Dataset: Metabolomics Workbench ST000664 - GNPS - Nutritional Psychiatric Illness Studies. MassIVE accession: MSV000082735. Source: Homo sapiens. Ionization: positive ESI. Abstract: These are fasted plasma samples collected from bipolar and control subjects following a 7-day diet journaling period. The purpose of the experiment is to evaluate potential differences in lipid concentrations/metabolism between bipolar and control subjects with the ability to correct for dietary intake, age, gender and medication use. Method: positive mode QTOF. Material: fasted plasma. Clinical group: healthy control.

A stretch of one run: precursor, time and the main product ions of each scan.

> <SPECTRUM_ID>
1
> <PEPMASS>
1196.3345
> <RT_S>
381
peak_mz	Height
782.5655	100
184.0729	32
828.5337	25
804.5571	17
1196.3365	16
806.5508	15
478.3304	13
804.5320	13
794.5577	11
783.5580	11
758.5627	11
806.6043	10
828.5873	9
793.5831	8
645.4791	8
496.3452	7
805.5611	6
767.5833	6
804.5852	6
125.0004	6
526.3197	6
759.5972	5

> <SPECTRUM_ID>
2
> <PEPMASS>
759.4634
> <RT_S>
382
peak_mz	Height
184.0728	100
185.0755	35
757.1351	18
124.9999	10
184.9630	6
86.0979	4
497.3411	4
496.3387	3
184.8498	3
576.5039	3

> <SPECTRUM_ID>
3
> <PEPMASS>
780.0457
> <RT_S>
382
peak_mz	Height
759.5696	100
758.5682	69
184.0731	62
760.5705	46
185.0758	8
721.4733	6
597.4846	5

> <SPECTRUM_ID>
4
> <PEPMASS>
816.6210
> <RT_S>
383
peak_mz	Height
758.5660	100
816.6181	17
184.0730	14

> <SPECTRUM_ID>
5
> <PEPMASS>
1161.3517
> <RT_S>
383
peak_mz	Height
782.5676	100
758.5659	99
806.5665	20
184.0735	14
780.5465	13
1161.3457	13
759.5638	12
781.5468	11
805.5494	7
804.5447	7
783.5612	6
783.5878	3
760.5684	2
804.5806	2

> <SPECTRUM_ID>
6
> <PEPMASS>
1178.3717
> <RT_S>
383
peak_mz	Height
782.5641	100
758.5664	75
806.5643	20
783.5692	8
184.0723	8
759.5601	4

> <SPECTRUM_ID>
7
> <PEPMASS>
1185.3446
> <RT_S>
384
peak_mz	Height
782.5642	100
806.5729	74
758.5640	68
759.5570	33
830.5456	33
783.5696	31
804.5373	30
780.5344	22
804.5658	19
808.5485	18
184.0740	17
854.5732	12
809.5912	12
807.5636	11
820.5869	10
805.5512	10
770.5807	10
808.5818	9
721.4767	9
830.6147	8
795.5684	8
808.6401	7

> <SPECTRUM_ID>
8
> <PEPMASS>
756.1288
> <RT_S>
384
peak_mz	Height
184.0731	100
185.0754	4
733.5602	3
124.9997	3
732.5491	2

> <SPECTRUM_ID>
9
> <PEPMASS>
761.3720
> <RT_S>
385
peak_mz	Height
184.0736	100
185.0764	42
186.0779	30
759.1343	4
187.0806	4
124.9997	3

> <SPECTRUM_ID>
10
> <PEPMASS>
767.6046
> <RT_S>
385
peak_mz	Height
758.5675	100
759.5709	89
184.0733	37
760.5736	5
185.0762	5

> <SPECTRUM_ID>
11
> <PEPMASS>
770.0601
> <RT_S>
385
peak_mz	Height
758.5648	100
759.5716	78
184.0737	42
580.5358	37
721.4719	14
597.4849	12
722.4800	11
770.0577	10
598.4862	8
581.5402	8
760.5776	5
579.5337	5
575.5041	4
185.0767	4
502.3264	3
762.5749	2
146.9804	2
761.5707	2

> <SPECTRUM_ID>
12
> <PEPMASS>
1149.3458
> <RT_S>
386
peak_mz	Height
758.5678	100
782.5671	48
759.5715	12
780.5483	10
781.5536	10
184.0731	7
1149.3389	6
783.5729	4
760.5739	2

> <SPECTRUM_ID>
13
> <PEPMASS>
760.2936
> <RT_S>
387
peak_mz	Height
184.0731	100
185.0762	41
186.0776	15
124.9999	5
758.1336	5
86.0975	3

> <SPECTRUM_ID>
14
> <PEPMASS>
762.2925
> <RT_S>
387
peak_mz	Height
184.0730	100
185.0762	45
186.0777	40
187.0803	9
758.5728	7
124.9996	4
759.5638	4
748.5876	3
760.5738	3
760.1251	3

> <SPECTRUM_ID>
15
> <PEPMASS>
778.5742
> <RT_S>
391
peak_mz	Height
778.5690	100
184.0724	23
758.5628	15
637.5157	9
579.5322	1
720.5558	1
759.5704	1
524.3159	1
776.0691	1
593.5512	1

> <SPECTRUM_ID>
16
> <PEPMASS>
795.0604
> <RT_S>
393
peak_mz	Height
184.0732	100
785.5872	48
782.5695	40
758.5664	38
780.5530	38
784.5832	37
786.5930	37
781.5526	30
759.5708	26
787.5917	26
795.0568	19
185.0756	16
783.5749	15
790.5593	12
772.4847	7
186.0767	7
771.4917	7
653.5371	6
788.5927	6
623.4972	6
648.5046	6
579.5300	6

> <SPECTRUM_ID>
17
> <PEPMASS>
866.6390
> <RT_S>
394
peak_mz	Height
808.5832	100
866.6345	16
184.0735	11

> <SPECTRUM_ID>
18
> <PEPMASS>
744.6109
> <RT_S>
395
peak_mz	Height
603.5226	100
184.0725	41
602.5209	14
601.5135	9
185.0765	5

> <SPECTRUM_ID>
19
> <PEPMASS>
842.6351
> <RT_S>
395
peak_mz	Height
784.5818	100
842.6349	14
184.0730	12

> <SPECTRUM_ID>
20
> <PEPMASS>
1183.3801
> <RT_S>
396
peak_mz	Height
784.5811	100
785.5847	68
808.5786	66
758.5679	53
809.5884	44
790.5772	43
786.5871	32
766.5639	29
184.0729	27
810.5855	18
760.5742	16
759.5771	16
731.6061	13
797.5878	13
796.5797	13
772.5635	12
792.5658	12
782.5639	11
773.5927	10
807.5663	10
806.5483	8
783.5616	8

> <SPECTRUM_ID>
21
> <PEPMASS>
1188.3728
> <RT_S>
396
peak_mz	Height
784.5823	100
808.5824	65
809.5817	21
785.5818	18
184.0730	9
758.5676	8
759.5688	7
810.5926	6
782.5645	5
807.5681	4
806.5718	4
783.5676	4
786.5958	3
760.5702	2

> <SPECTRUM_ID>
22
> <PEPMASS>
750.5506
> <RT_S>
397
peak_mz	Height
609.5193	100
386.2777	75
387.2791	63
385.2729	37
365.2647	28
364.2610	21
366.2668	15
510.2881	7
509.2881	4
280.2704	4
608.5129	4
732.5167	4
184.0726	3
360.2592	3
267.2877	3
508.2834	3
266.2845	3
601.5173	3
279.2662	2
361.2678	2
391.2820	2

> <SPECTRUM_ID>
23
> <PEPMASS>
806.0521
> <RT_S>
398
peak_mz	Height
785.5867	100
784.5830	74
184.0732	72
786.5862	53
747.4937	8
623.4954	7
185.0765	6

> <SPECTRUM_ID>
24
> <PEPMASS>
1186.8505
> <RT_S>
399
peak_mz	Height
808.5808	100
1186.8580	71
758.5671	69
784.5862	67
806.5631	48
809.5889	35
780.5471	32
830.5671	30
785.5827	30
184.0736	25
772.5881	22
807.5594	22
782.5592	20
759.5724	16
746.5628	16
796.5793	15
786.5878	11
773.5848	11
831.5651	10
731.6093	8
785.6053	8
768.5759	7

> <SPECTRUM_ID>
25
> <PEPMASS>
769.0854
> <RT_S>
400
peak_mz	Height
184.0726	100
185.0760	23
627.5251	17
753.5775	13
731.6002	10
186.0772	9
124.9991	4
628.5255	4
766.1082	2
626.5223	2
694.5074	2
579.5281	2

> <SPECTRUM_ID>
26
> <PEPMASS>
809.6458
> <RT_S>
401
peak_mz	Height
184.0730	100
185.0758	41
806.9863	16
125.0001	7
86.0977	3
525.3726	3
524.3687	2

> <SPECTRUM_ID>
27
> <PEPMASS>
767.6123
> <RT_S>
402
peak_mz	Height
184.0732	100
626.5206	84
185.0762	27
765.1131	6
625.5169	6
527.3327	6
341.3048	4
342.3084	4
124.9998	3
526.3272	3
758.5728	2
481.3485	2

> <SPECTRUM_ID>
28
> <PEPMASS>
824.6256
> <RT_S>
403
peak_mz	Height
766.5725	100
184.0731	19

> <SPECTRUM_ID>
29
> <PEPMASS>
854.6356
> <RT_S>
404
peak_mz	Height
796.5831	100
854.6314	27
184.0729	11

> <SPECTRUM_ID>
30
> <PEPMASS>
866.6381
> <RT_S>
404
peak_mz	Height
808.5815	100
866.6337	15
184.0730	10

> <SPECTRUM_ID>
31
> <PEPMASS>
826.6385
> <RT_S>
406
peak_mz	Height
768.5875	100
826.6385	15
184.0735	13

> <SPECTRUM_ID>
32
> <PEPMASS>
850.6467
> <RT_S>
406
peak_mz	Height
792.5873	100
184.0731	13

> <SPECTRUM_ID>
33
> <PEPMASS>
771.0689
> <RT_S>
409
peak_mz	Height
184.0731	100
760.5844	35
762.5913	35
761.5895	29
185.0764	24
763.5953	21
186.0780	10
764.5989	5
125.0003	4
599.5017	3
758.5675	2
723.4855	2

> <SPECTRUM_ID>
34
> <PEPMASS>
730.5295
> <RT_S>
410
peak_mz	Height
589.5185	100
184.0731	72
712.6037	11
550.5495	7
568.5625	4
712.5717	3
264.2663	3
532.5282	2
265.2737	2
185.0769	2

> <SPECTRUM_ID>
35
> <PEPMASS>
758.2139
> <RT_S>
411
peak_mz	Height
184.0731	100
185.0760	4
124.9998	2

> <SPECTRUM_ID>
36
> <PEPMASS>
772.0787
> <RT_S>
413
peak_mz	Height
184.0732	100
760.5831	66
761.5853	55
772.0711	12
723.4880	10
599.4987	10
185.0760	8
724.4907	7
577.5192	4
600.5068	4
762.5901	4
766.5729	3
578.5253	2
186.0774	2

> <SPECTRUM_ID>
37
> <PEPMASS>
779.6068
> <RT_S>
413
peak_mz	Height
760.5807	100
504.3411	75
478.3296	52
184.0719	48
596.5349	43
607.5672	32
651.4348	31
720.5366	31
761.5820	30
577.5173	28
638.5436	23
720.5107	17
763.5962	13
739.4442	12
479.3300	11
761.6218	11
445.2654	9
638.4314	8
578.5121	8
739.4782	7
772.5238	7
758.5450	6

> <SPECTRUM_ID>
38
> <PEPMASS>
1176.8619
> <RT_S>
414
peak_mz	Height
760.5831	100
834.5933	44
1176.8545	27
761.5835	16
782.5620	13
184.0727	11
798.5939	7
783.5662	7
759.5640	6
758.5649	6
833.5766	5
832.5762	5
762.5977	4
810.6000	4
795.6068	4
835.5793	4
799.6041	4
784.5671	2
794.6192	2

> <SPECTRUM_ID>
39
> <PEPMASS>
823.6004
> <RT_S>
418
peak_mz	Height
823.6057	100
184.0725	19
810.5949	11
185.0766	3
811.5961	2
524.3712	1
819.6010	1
506.3489	1
196.0728	1
812.6171	1
794.6360	1
650.4873	1
607.5582	1
812.5883	1
124.9989	1
526.3339	1
186.0772	1
820.9656	1

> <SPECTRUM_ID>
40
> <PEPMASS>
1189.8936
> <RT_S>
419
peak_mz	Height
810.5939	100
786.5950	60
760.5779	45
782.5646	44
808.5807	42
811.6033	33
832.5782	33
787.5952	24
809.5825	17
761.5876	17
184.0739	16
783.5651	13
833.5760	12
748.5798	6
809.6347	6
834.5944	5
812.6178	5
772.5912	5
833.6042	4
758.5611	4
774.5175	4
771.6047	3

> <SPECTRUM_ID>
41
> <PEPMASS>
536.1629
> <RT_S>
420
peak_mz	Height
536.1668	100
281.0517	84
503.1104	33
519.1371	26
415.0361	23
326.9616	15
299.0616	12
341.0169	9
147.0654	9
221.0846	7
149.0434	4
223.0607	4
297.0820	3
265.0178	3
359.0322	2
73.0472	2
207.0304	2
239.1002	2

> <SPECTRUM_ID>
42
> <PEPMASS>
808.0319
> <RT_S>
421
peak_mz	Height
787.6022	100
786.5978	77
184.0733	53
788.6032	37
749.5084	6
185.0762	5
625.5154	4

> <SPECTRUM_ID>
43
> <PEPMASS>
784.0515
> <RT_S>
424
peak_mz	Height
184.0733	100
185.0764	5
761.5869	4
762.5919	4
760.5804	4
763.5874	3
124.9999	3

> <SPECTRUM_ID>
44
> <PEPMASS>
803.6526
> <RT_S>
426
peak_mz	Height
803.6595	100
184.0732	28
786.5983	18
745.5951	4
785.6531	2
787.6030	1
437.3139	1
451.3251	1
774.5930	1
185.0773	1
604.5449	1
797.6260	1

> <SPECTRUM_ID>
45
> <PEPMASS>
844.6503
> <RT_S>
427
peak_mz	Height
786.5970	100
844.6488	15
184.0733	12

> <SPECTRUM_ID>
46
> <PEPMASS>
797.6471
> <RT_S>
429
peak_mz	Height
797.6401	100
184.0738	32
786.5996	14
749.5078	2
625.5168	1
185.0771	1
787.6021	1
656.5604	1
779.6424	1
795.0832	1

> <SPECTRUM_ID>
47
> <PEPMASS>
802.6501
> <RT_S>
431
peak_mz	Height
744.5861	100
184.0730	27
787.6033	2

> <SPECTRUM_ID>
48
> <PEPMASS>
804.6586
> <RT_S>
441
peak_mz	Height
746.6019	100
804.6482	45
184.0720	18
663.5645	6

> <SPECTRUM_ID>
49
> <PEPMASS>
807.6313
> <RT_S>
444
peak_mz	Height
807.6288	100
748.5618	19
624.5652	13
184.0728	9
185.0770	1
579.5301	1
749.6166	1
720.5568	1
786.5932	1

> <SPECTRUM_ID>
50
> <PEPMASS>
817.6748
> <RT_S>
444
peak_mz	Height
759.6344	100
817.6746	85
184.0731	35
759.5692	12
465.3438	5

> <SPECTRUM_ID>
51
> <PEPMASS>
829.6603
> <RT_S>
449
peak_mz	Height
771.6031	100
184.0725	28
770.6005	5
385.2697	3
811.6690	3
769.5189	3
386.2705	2
185.0755	2

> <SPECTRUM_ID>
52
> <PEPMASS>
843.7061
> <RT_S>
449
peak_mz	Height
785.6484	100
184.0735	18
843.6981	15

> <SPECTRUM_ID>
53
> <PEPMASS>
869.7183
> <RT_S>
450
peak_mz	Height
811.6630	100
184.0734	17
869.7161	15
811.5812	3

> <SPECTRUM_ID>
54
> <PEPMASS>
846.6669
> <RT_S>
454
peak_mz	Height
788.6125	100
846.6631	17
184.0737	11

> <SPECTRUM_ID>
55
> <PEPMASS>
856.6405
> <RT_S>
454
peak_mz	Height
856.6409	100
184.0735	13
798.6306	12
797.6208	1
797.5178	1
853.8768	1

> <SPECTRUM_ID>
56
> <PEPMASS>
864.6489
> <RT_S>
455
peak_mz	Height
864.6439	100
184.0733	14
806.5677	10
861.8646	1
782.5640	1

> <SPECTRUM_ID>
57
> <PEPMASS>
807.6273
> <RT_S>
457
peak_mz	Height
807.6291	100
748.5585	20
624.5668	12
184.0735	5
185.0769	1

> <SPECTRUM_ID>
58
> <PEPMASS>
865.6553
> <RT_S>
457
peak_mz	Height
865.6480	100
184.0737	12
807.5718	10
185.0763	1

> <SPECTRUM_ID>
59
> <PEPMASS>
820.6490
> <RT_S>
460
peak_mz	Height
762.5972	100
184.0731	18
761.5453	3

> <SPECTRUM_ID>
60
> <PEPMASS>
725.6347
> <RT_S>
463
peak_mz	Height
725.6318	100
59.0628	13
665.4730	5
666.4783	5
666.4601	3
665.4396	3
665.5095	3
664.4384	3
542.4869	1
664.4704	1
643.4979	1
607.3870	1
542.4664	1
496.2681	1

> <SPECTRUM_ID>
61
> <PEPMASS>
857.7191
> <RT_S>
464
peak_mz	Height
799.6622	100
184.0727	21
857.7133	11
195.0351	11

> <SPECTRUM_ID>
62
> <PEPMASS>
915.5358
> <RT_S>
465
peak_mz	Height
721.5028	100
253.0880	33
857.6398	12
195.0350	11
915.5376	9
857.4803	6
59.0624	4
833.6486	4
818.6457	2

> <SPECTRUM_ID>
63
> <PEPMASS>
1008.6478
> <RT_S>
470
peak_mz	Height
814.6840	100
813.6806	13
184.0730	12
